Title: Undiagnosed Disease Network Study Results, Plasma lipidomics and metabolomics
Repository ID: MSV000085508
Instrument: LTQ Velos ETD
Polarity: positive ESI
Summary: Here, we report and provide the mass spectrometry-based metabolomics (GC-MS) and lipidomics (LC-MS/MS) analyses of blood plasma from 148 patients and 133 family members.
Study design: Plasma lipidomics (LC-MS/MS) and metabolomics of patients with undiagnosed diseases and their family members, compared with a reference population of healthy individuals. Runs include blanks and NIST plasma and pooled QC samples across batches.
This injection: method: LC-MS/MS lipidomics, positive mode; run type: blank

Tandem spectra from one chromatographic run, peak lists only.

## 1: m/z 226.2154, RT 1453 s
m/z	86.1106	100.0943	122.1392	123.0563	126.1589	141.0819	142.0027	150.1171	155.0874	165.2148	166.0995	167.1253	170.2039	180.1573	190.1572	192.2167	208.1635	209.1098
Abundance	589	501	41	115	24	308	30	180	33	50	789	1000	20	24	40	23	349	96

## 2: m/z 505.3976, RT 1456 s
m/z	253.0144	269.3079	336.0315	341.2604	375.2553	392.6504	417.2949	420.0702	429.0588	445.1657	447.3438	463.4071	469.4362	475.3076	487.3453	488.4201	496.2650	496.9949
Abundance	105	54	51	56	57	57	141	87	54	414	203	57	119	51	742	209	111	1000

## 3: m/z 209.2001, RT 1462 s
m/z	113.1196	121.1546	124.1285	125.0657	133.1364	135.1490	139.0685	148.9865	149.9646	151.0331	152.1291	153.1451	163.0027	167.0962	172.9800	181.0605	182.1756	191.0734
Abundance	70	34	123	34	35	73	252	567	40	96	284	167	96	370	36	64	876	1000

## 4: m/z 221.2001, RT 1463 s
m/z	109.0663	111.1124	119.1213	123.1251	133.0795	135.1740	136.0610	139.0908	150.1864	161.1150	161.9242	165.1559	175.1355	179.1372	180.1186	193.1219	203.1343	203.9950
Abundance	106	123	59	62	52	71	57	76	74	598	166	126	407	281	63	271	1000	175

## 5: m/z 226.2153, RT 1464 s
m/z	86.0834	100.0244	121.9933	123.0379	138.1158	141.0188	150.0106	154.1761	155.0897	164.9792	166.0287	167.0829	168.1066	169.1459	184.1815	198.0976	208.0138	209.2141
Abundance	631	503	48	120	34	370	162	41	58	37	1000	925	57	110	83	30	311	81

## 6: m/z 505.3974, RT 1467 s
m/z	253.0352	319.1987	370.8934	387.1927	399.1143	417.3323	443.2878	445.1725	447.2425	461.3681	467.1837	470.3798	475.3053	487.2827	488.2796	489.0458	497.0075	505.3985
Abundance	70	49	49	68	53	61	69	299	175	110	45	48	55	695	217	58	754	1000

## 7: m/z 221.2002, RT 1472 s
m/z	111.0406	124.0993	133.0199	135.1740	136.9878	151.1102	161.0039	162.0237	163.0848	164.0782	165.1395	175.1213	177.2016	179.1133	185.1143	193.1507	203.1989	204.1202
Abundance	60	65	62	65	110	127	463	413	141	120	89	516	142	244	74	204	1000	260

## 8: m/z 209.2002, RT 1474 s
m/z	121.0935	124.0793	133.1337	135.0014	139.0909	148.9641	151.0650	152.0176	153.0971	163.0941	164.9628	166.0761	167.0371	173.1170	181.2213	182.1433	191.0662	192.0178
Abundance	35	60	32	73	187	597	52	217	142	80	44	103	333	55	110	702	1000	147

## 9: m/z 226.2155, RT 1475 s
m/z	86.0799	99.1384	100.1004	111.0972	123.0648	127.0899	137.0376	141.0926	150.0660	155.1056	165.0798	166.0848	167.1410	169.2063	180.1372	198.1360	208.1783	209.2502
Abundance	615	29	390	29	94	25	32	317	124	31	46	883	1000	24	44	29	224	131

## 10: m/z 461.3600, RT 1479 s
m/z	85.0503	97.0706	99.0757	112.9933	141.0657	148.9321	154.9982	167.0190	287.2401	289.0453	303.0394	307.1215	321.1279	401.2230	442.3620	443.2820	444.3106	452.9561
Abundance	413	27	415	52	772	134	644	28	28	1000	813	438	312	83	31	110	57	53

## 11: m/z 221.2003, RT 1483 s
m/z	123.1011	133.0413	136.1139	137.1056	150.1162	151.0632	161.0340	162.0309	162.9663	164.1503	165.1031	175.1129	179.0683	180.0214	193.1474	203.0980	204.1953	206.2510
Abundance	98	74	109	66	117	87	567	313	167	88	193	232	279	129	257	1000	151	69

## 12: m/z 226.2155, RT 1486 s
m/z	86.0730	122.0732	123.1028	124.1279	126.0887	141.0859	150.1272	155.1250	165.1499	166.0674	167.1068	168.1429	169.1329	180.1056	183.8450	208.1861	209.2681
Abundance	605	66	106	24	41	328	168	52	58	1000	812	111	33	55	22	292	129

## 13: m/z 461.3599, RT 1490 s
m/z	83.0576	85.0642	97.0477	99.0305	113.0940	141.0258	149.0394	155.0732	255.1606	289.0833	303.0815	307.1779	321.1500	401.1378	403.2558	443.3105	444.2239	452.8839
Abundance	66	388	38	364	96	827	130	586	29	1000	804	384	259	77	53	153	35	47

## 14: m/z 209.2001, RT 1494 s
m/z	100.0681	110.1285	124.0968	125.0205	132.8865	138.1054	139.1004	148.9355	151.0132	152.0562	153.0599	163.0322	166.1126	166.9805	181.1711	182.1373	191.0407	192.1204
Abundance	298	44	109	46	46	49	224	614	79	276	164	70	114	355	144	851	1000	225

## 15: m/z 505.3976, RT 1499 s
m/z	246.7527	253.0050	377.1876	381.3510	387.3133	417.1302	420.1359	421.1084	445.3476	446.8204	447.4344	461.2817	462.8243	469.3239	470.3280	487.3381	488.2402	496.8908
Abundance	71	125	65	82	69	75	75	84	222	110	134	61	66	118	114	663	339	1000

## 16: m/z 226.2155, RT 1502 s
m/z	86.0875	99.1075	100.0909	123.1183	127.1702	136.1371	141.0191	141.8401	150.0640	150.8426	155.1162	165.0821	166.0926	167.1089	168.1288	169.0521	208.1601	209.1935
Abundance	581	37	551	127	33	42	398	29	182	35	54	29	1000	959	114	62	299	119

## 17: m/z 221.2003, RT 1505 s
m/z	110.0819	123.0634	133.9896	150.1691	151.1201	158.0213	160.9853	162.0206	163.0519	164.1424	164.9351	175.1004	177.1484	179.2061	189.1223	193.0399	203.0442	204.1018
Abundance	41	62	59	156	104	77	376	412	154	139	198	301	165	83	66	102	1000	229

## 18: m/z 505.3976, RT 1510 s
m/z	253.1907	329.2953	373.2174	379.2884	393.3869	406.0660	407.2726	417.4207	420.1973	421.2597	429.3179	445.1983	447.2520	461.3842	470.2636	487.2993	488.3182	496.9559
Abundance	92	85	80	70	65	63	71	82	155	63	67	270	187	99	74	814	244	1000

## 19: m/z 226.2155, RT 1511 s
m/z	86.0724	100.0545	123.0329	140.1693	141.0584	150.0396	154.0879	155.0365	165.1861	166.0164	167.0918	168.0758	169.1987	180.0513	184.1207	194.2154	208.1044	209.1278
Abundance	542	498	108	31	326	237	26	74	69	987	1000	103	46	40	102	41	346	179

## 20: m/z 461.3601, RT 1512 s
m/z	83.0574	85.0622	99.0536	113.0152	141.0330	148.9521	155.0331	166.9551	289.0580	301.7173	303.0974	307.1530	321.1814	401.2439	403.1342	443.3139	444.2495	452.8305
Abundance	72	331	463	108	814	156	615	41	1000	48	819	443	314	66	57	101	47	55

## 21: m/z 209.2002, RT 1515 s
m/z	100.0993	121.0525	124.0770	135.0932	139.1077	148.9509	151.1035	152.0949	153.1512	163.0429	166.0486	166.9872	168.0570	173.1345	181.0149	182.1192	190.9721	192.1634
Abundance	191	36	90	75	203	522	73	215	79	79	108	371	61	37	79	731	1000	160

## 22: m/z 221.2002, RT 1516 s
m/z	109.0389	113.1095	133.1043	136.1320	149.1503	160.9079	162.0489	163.1501	164.1024	165.0101	175.1233	177.0279	179.1694	179.9449	191.8360	193.1125	203.1743	204.1165
Abundance	83	124	223	206	93	628	319	107	123	125	257	100	196	135	103	272	1000	195

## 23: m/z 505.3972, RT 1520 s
m/z	253.0652	268.9547	329.2640	387.1500	417.3857	419.8604	420.9557	428.3528	431.1521	445.1217	447.2562	459.4205	469.3239	471.3602	487.3399	488.3624	496.9556	505.3926
Abundance	44	64	51	54	67	87	76	54	45	190	177	50	77	42	589	217	854	1000

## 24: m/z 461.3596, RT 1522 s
m/z	99.0352	113.1014	141.0605	148.9757	155.0732	166.9742	255.1963	289.0966	303.1130	307.1884	321.2199	376.2626	387.3235	401.1864	403.3237	443.4633	444.3966	452.9019
Abundance	415	40	792	116	620	39	29	1000	818	346	294	25	38	70	72	108	38	34

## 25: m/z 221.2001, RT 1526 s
m/z	109.0349	111.1195	133.0180	135.0728	136.1589	137.0739	149.1727	161.1836	161.9670	163.2085	165.0459	175.1127	177.1850	179.1627	193.1855	203.1461	204.1392	209.0201
Abundance	78	79	90	96	110	94	79	528	262	305	108	209	90	411	174	1000	194	88

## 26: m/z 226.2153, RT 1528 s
m/z	86.0467	100.0613	122.0148	123.0710	125.9974	127.1160	141.0268	150.0590	152.0517	155.1597	165.1860	166.0641	167.1136	168.1027	169.1421	184.0555	208.0480	209.1754
Abundance	556	515	43	104	39	27	406	268	41	39	76	1000	864	36	46	58	236	104

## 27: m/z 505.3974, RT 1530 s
m/z	253.0725	317.1116	405.2845	420.0246	421.1704	431.2125	442.8159	445.2525	446.0290	447.1450	448.0728	463.3574	469.2529	470.3335	473.4182	487.2941	488.3153	496.9197
Abundance	73	53	56	78	105	56	77	170	60	147	52	68	67	73	72	549	291	1000

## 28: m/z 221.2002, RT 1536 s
m/z	110.9935	113.1395	123.0521	136.0728	148.9466	161.0771	162.0653	163.0231	164.1699	165.1976	175.2153	178.1668	179.1975	180.0286	193.0219	203.0611	204.2509	209.1425
Abundance	75	71	139	84	111	533	155	223	108	93	271	79	355	159	302	1000	256	75

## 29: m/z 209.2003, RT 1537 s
m/z	100.0664	110.0974	113.0527	124.0507	125.1596	135.1364	137.0015	139.1447	148.9510	151.0215	152.1187	153.0966	163.1466	166.9167	167.8557	182.1697	191.0397	192.2447
Abundance	252	73	39	231	47	83	46	271	796	122	508	262	151	643	38	919	1000	335

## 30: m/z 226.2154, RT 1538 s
m/z	86.0760	100.0568	123.0810	126.0683	127.0236	136.0404	141.0367	150.1470	154.1562	155.0977	166.0724	167.0872	168.0741	169.1367	184.1948	185.0730	208.1006	209.1707
Abundance	688	437	156	24	29	30	422	182	34	34	1000	999	61	30	99	27	352	192
